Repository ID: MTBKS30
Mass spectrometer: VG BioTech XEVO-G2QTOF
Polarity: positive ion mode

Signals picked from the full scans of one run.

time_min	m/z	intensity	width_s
5.82	599.191	5.7e1	2
5.84	145.096	6.7e1	3
5.88	483.202	1.7e3	7
5.88	610.156	1.4e2	6
5.88	465.173	6.1e1	5
5.89	465.188	2.1e2	6
5.89	493.193	2.0e2	7
5.90	609.164	7.2e2	8
5.90	610.180	2.3e2	5
5.91	159.076	2.0e1	5
5.93	612.163	3.9e1	6
5.94	485.208	1.3e2	4
5.96	511.204	5.3e1	5
5.97	511.177	3.5e1	2
6.03	510.184	3.2e2	3
6.04	492.169	2.8e2	4
6.05	509.181	7.0e2	3
6.06	491.171	7.6e2	4
6.06	463.181	1.6e2	1
6.06	464.177	4.1e1	1
6.07	491.161	2.3e2	1
6.34	510.176	2.9e2	1
6.34	491.180	8.9e1	2
6.35	509.180	8.4e2	3
6.36	473.175	5.3e1	2
6.61	494.183	8.4e1	3
6.61	493.187	3.8e2	3
6.65	527.188	1.4e3	1
6.65	491.169	2.1e2	3
6.65	187.074	6.6e1	4
6.66	510.180	1.8e2	2
6.66	465.157	8.6e1	2
6.67	465.138	4.5e1	3
7.60	111.019	3.4e1	3
7.72	512.186	2.2e2	4
7.72	494.166	9.5e1	2
7.72	185.093	7.0e1	1
7.72	359.157	5.4e1	3
7.72	315.135	5.3e1	2
7.73	493.188	8.3e2	6
7.73	159.075	4.8e1	3
7.74	451.166	1.4e2	2
7.75	511.196	1.3e3	6
7.76	477.179	2.9e1	1
7.77	494.171	8.0e1	3
10.74	111.019	4.1e1	4
10.89	95.085	6.6e1	3
11.44	149.929	2.3e2	6
11.45	108.903	7.8e1	3
11.51	149.022	5.5e2	8
11.61	149.935	1.3e2	4
11.71	147.930	1.7e2	6
11.74	149.931	2.5e2	10
11.76	106.905	9.0e1	4
11.80	108.902	4.2e1	9
11.80	106.908	4.1e1	6
11.90	338.341	6.7e2	2
11.90	97.098	3.0e1	3
11.91	135.118	3.8e1	2
11.91	339.344	2.5e2	2
11.91	321.317	8.0e1	3
12.01	149.929	1.1e2	3
12.08	106.902	7.0e1	4
12.08	108.907	6.1e1	9
12.15	147.930	1.9e2	7
12.22	149.932	2.3e2	8
12.24	147.933	1.7e2	4
12.38	147.929	1.6e2	7
12.41	149.931	2.4e2	9
12.51	108.906	5.6e1	6
12.60	106.901	5.8e1	7
12.63	149.930	1.7e2	4
12.69	108.902	8.3e1	9
13.03	89.503	2.7e1	5
13.24	97.968	9.6e1	5
13.57	97.970	6.1e1	5
13.71	97.967	6.0e1	7
14.16	97.970	7.2e1	5
14.43	97.968	4.1e1	4
